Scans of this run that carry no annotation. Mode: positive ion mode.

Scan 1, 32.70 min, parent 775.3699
(106.861 33)
(186.093 47)
(279.146 53)
(295.144 108)
(297.159 179)
(298.164 68)
(331.144 55)
(335.140 51)
(347.141 63)
(349.155 54)
(361.155 119)
(379.165 438)
(380.169 149)
(407.197 84)
(409.214 185)
(481.232 48)
(594.345 41)
(645.909 95)
(690.735 42)
(712.260 44)
(715.353 78)
(743.341 73)
(775.368 999)

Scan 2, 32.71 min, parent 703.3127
(279.113 86)
(292.084 87)
(307.107 999)
(308.111 198)
(381.180 47)
(395.196 675)
(396.200 212)
(397.210 69)

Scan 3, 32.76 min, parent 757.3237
(331.109 47)
(426.192 51)
(565.262 46)
(623.260 84)
(624.269 62)
(645.848 48)
(645.944 50)
(651.258 145)
(652.266 66)
(681.306 999)
(682.310 503)
(683.312 72)
(757.320 54)

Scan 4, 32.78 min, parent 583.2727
(60.041 31)
(76.064 32)
(111.044 41)
(187.097 78)
(207.065 74)
(266.173 38)
(397.182 286)
(398.186 61)
(423.197 97)
(575.250 52)
(575.748 45)
(581.159 41)
(583.272 999)

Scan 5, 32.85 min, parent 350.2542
(53.923 42)
(54.082 42)
(61.059 42)
(71.086 81)
(73.005 44)
(105.073 456)
(107.052 110)
(109.031 136)
(133.104 919)
(135.083 175)
(143.089 256)
(146.094 55)
(156.121 71)
(171.120 999)
(172.122 109)
(218.157 153)
(310.234 87)
(350.256 611)

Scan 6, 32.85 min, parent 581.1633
(111.043 76)
(116.123 57)
(129.069 55)
(155.070 93)
(158.974 59)
(163.039 205)
(187.096 107)
(207.065 659)
(208.069 83)
(579.279 125)
(581.163 999)

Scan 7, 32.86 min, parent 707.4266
(107.109 35)
(133.114 36)
(251.117 156)
(252.122 42)
(403.201 114)
(420.203 156)
(421.211 127)
(433.210 43)
(561.294 75)
(576.315 153)
(577.319 109)
(633.190 50)
(645.937 70)
(689.413 83)
(690.416 80)
(707.426 999)

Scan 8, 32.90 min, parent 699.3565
(89.060 33)
(185.792 29)
(207.065 60)
(306.676 37)
(471.220 31)
(546.856 30)
(642.600 37)
(645.881 68)
(697.239 64)
(699.356 999)

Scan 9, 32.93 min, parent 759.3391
(353.185 223)
(354.189 54)
(361.118 149)
(362.123 62)
(377.149 999)
(378.152 227)
(759.336 110)

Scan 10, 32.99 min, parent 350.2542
(56.050 72)
(58.997 46)
(73.061 46)
(105.073 475)
(107.053 101)
(109.032 151)
(115.094 71)
(133.104 950)
(135.083 223)
(143.089 247)
(156.120 62)
(171.120 999)
(172.122 88)
(218.157 179)
(283.171 60)
(350.256 656)

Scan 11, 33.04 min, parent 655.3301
(64.914 28)
(89.876 29)
(121.083 27)
(155.070 52)
(170.820 28)
(187.097 41)
(219.272 29)
(397.183 65)
(423.201 40)
(469.241 150)
(470.247 41)
(495.250 39)
(653.219 42)
(655.329 999)

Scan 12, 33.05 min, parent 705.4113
(53.994 24)
(55.020 20)
(61.047 25)
(68.893 23)
(72.061 21)
(119.086 25)
(123.104 30)
(169.915 26)
(178.945 25)
(201.190 27)
(211.134 38)
(227.118 63)
(238.110 49)
(279.115 59)
(279.148 31)
(296.770 29)
(307.108 36)
(331.144 71)
(349.155 109)
(365.186 57)
(367.164 64)
(381.181 124)
(382.187 35)
(395.198 37)
(397.211 100)
(435.193 78)
(436.195 62)
(467.250 57)
(507.703 32)
(645.845 42)
(703.352 58)
(705.412 999)

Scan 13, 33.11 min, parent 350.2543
(56.050 58)
(78.062 46)
(105.073 549)
(107.052 88)
(109.031 112)
(115.094 67)
(128.090 63)
(133.104 956)
(133.971 49)
(135.083 176)
(143.088 255)
(171.120 999)
(172.122 144)
(218.157 193)
(240.244 48)
(310.235 114)
(350.255 507)

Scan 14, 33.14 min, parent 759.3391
(347.139 999)
(348.142 227)
(377.148 69)
(383.197 105)
(759.340 65)

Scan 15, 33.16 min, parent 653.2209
(154.055 42)
(155.070 60)
(163.039 105)
(207.065 460)
(207.237 47)
(208.067 56)
(286.803 41)
(350.806 40)
(473.175 130)
(645.917 50)
(653.220 999)

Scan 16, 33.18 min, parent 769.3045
(71.044 46)
(122.997 59)
(149.023 86)
(193.049 130)
(207.081 52)
(235.095 48)
(279.122 121)
(281.101 66)
(315.127 46)
(401.096 48)
(645.869 83)
(769.304 999)

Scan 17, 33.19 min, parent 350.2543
(56.050 91)
(64.955 42)
(105.073 509)
(107.053 86)
(109.032 106)
(133.104 925)
(135.084 136)
(143.089 248)
(156.121 66)
(171.120 999)
(172.123 134)
(202.107 60)
(218.157 129)
(310.235 90)
(343.803 57)
(350.255 598)

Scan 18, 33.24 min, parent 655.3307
(359.071 30)
(395.368 29)
(398.046 28)
(653.221 114)
(655.330 999)

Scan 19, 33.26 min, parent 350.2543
(56.050 71)
(56.891 44)
(80.948 61)
(103.064 55)
(105.073 523)
(109.032 102)
(115.094 64)
(133.104 959)
(134.106 54)
(135.083 165)
(143.089 219)
(156.121 68)
(171.120 999)
(172.122 102)
(173.117 65)
(178.068 60)
(218.157 224)
(285.839 69)
(310.234 182)
(350.255 602)

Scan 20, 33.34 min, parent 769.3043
(60.991 41)
(127.020 46)
(175.942 44)
(193.049 102)
(769.303 999)

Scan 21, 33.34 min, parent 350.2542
(56.050 84)
(77.042 56)
(105.073 474)
(107.052 80)
(109.031 105)
(115.094 61)
(133.104 999)
(135.084 198)
(143.089 221)
(171.120 968)
(172.122 141)
(218.157 125)
(310.234 66)
(322.892 84)
(350.254 615)

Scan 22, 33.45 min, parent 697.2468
(56.972 18)
(69.070 31)
(77.962 21)
(93.101 21)
(111.044 28)
(132.894 19)
(149.023 45)
(155.070 46)
(163.038 38)
(173.082 22)
(193.049 31)
(249.111 40)
(281.101 59)
(283.114 51)
(304.704 31)
(397.826 23)
(441.151 28)
(443.167 52)
(444.160 31)
(462.271 25)
(489.848 24)
(517.203 26)
(518.208 22)
(697.241 999)

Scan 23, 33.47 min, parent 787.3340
(359.102 169)
(360.108 78)
(375.134 999)
(376.137 242)
(383.196 116)
(787.333 54)

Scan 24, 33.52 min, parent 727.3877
(56.889 21)
(111.044 29)
(265.133 60)
(266.137 24)
(319.871 27)
(439.488 26)
(439.726 27)
(481.351 27)
(553.499 27)
(561.452 31)
(561.542 28)
(645.853 40)
(727.392 999)

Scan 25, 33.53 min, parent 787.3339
(359.102 166)
(360.108 75)
(375.134 999)
(376.137 236)
(383.196 118)
(787.333 49)

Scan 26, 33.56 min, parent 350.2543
(56.050 50)
(77.042 52)
(94.939 49)
(105.073 510)
(109.032 146)
(114.126 50)
(133.104 999)
(134.106 63)
(135.084 136)
(143.089 266)
(156.120 86)
(171.120 922)
(172.122 99)
(218.157 206)
(289.133 49)
(291.144 52)
(306.829 78)
(310.237 81)
(319.144 69)
(335.278 66)
(350.256 558)

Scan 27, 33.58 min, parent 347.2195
(107.967 113)
(163.904 59)
(171.120 57)
(203.995 68)
(216.866 75)
(287.222 66)
(347.218 999)

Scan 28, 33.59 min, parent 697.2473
(69.070 41)
(111.044 55)
(148.007 43)
(163.039 128)
(207.065 475)
(208.068 65)
(301.783 43)
(465.051 49)
(533.538 47)
(697.242 999)

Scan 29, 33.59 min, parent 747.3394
(199.087 579)
(238.144 243)
(251.117 57)
(266.141 176)
(267.146 45)
(269.129 160)
(273.794 52)
(303.113 58)
(321.124 123)
(381.143 86)
(462.183 57)
(485.272 51)
(687.313 120)
(688.324 119)
(717.319 82)
(719.345 60)
(747.339 999)

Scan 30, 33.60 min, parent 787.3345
(359.102 187)
(360.108 77)
(375.134 999)
(376.137 261)
(383.196 129)
(787.330 60)

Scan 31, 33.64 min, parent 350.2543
(56.050 110)
(77.042 51)
(82.945 64)
(105.073 600)
(107.053 74)
(109.032 128)
(115.094 70)
(133.104 999)
(135.084 251)
(143.089 230)
(171.120 902)
(172.121 172)
(205.247 56)
(218.157 216)
(289.132 76)
(310.235 73)
(350.255 648)

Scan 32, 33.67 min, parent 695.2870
(62.897 20)
(78.024 22)
(369.124 34)
(370.127 25)
(403.128 130)
(404.130 27)
(517.803 25)
(602.208 28)
(658.057 24)
(680.265 50)
(695.286 999)

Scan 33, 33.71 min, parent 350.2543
(56.050 79)
(73.011 46)
(105.073 387)
(107.052 86)
(109.032 107)
(124.072 42)
(133.104 999)
(135.084 169)
(143.088 258)
(171.120 892)
(172.122 88)
(218.157 175)
(252.760 56)
(323.883 49)
(350.255 532)

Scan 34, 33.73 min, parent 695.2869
(82.988 15)
(83.014 16)
(125.014 14)
(263.116 17)
(369.123 28)
(389.152 21)
(403.129 134)
(404.133 35)
(417.144 20)
(587.182 25)
(680.259 27)
(695.285 999)

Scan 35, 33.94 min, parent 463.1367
(303.148 46)
(305.163 127)
(306.168 43)
(319.143 46)
(321.159 47)
(332.140 65)
(333.158 76)
(346.154 45)
(346.191 44)
(400.201 48)
(414.218 47)
(415.223 51)
(430.249 929)
(431.252 414)
(432.256 67)
(434.253 52)
(463.136 999)

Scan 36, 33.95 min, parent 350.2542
(56.050 80)
(87.063 61)
(101.141 50)
(105.073 456)
(107.052 91)
(109.032 93)
(133.104 975)
(135.083 186)
(143.089 237)
(154.829 51)
(171.120 999)
(172.122 56)
(218.157 112)
(270.243 268)
(303.859 61)
(350.256 527)

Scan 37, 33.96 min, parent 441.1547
(55.055 61)
(149.023 999)
(150.027 93)
(203.070 155)
(369.096 208)
(370.102 57)
(441.153 145)

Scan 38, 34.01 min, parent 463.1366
(305.164 141)
(319.144 57)
(321.160 64)
(332.140 52)
(333.159 58)
(335.174 45)
(346.191 44)
(400.200 51)
(414.219 46)
(430.249 999)
(431.252 398)
(432.254 64)
(463.137 96)

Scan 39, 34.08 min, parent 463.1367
(303.148 41)
(305.165 124)
(319.144 63)
(321.160 67)
(332.138 44)
(333.159 60)
(400.201 47)
(430.249 999)
(431.252 373)
(432.256 62)
(463.136 88)

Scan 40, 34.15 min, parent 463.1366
(303.148 42)
(305.163 112)
(319.142 40)
(332.140 51)
(335.174 53)
(400.201 52)
(430.249 999)
(431.252 279)
(432.252 52)
(463.136 290)

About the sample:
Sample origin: Mitragyna speciosa
Mass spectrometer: Q Exactive Plus
Strain: red vein
Material: leaf
Method: positive mode, Q Exactive Plus
Title: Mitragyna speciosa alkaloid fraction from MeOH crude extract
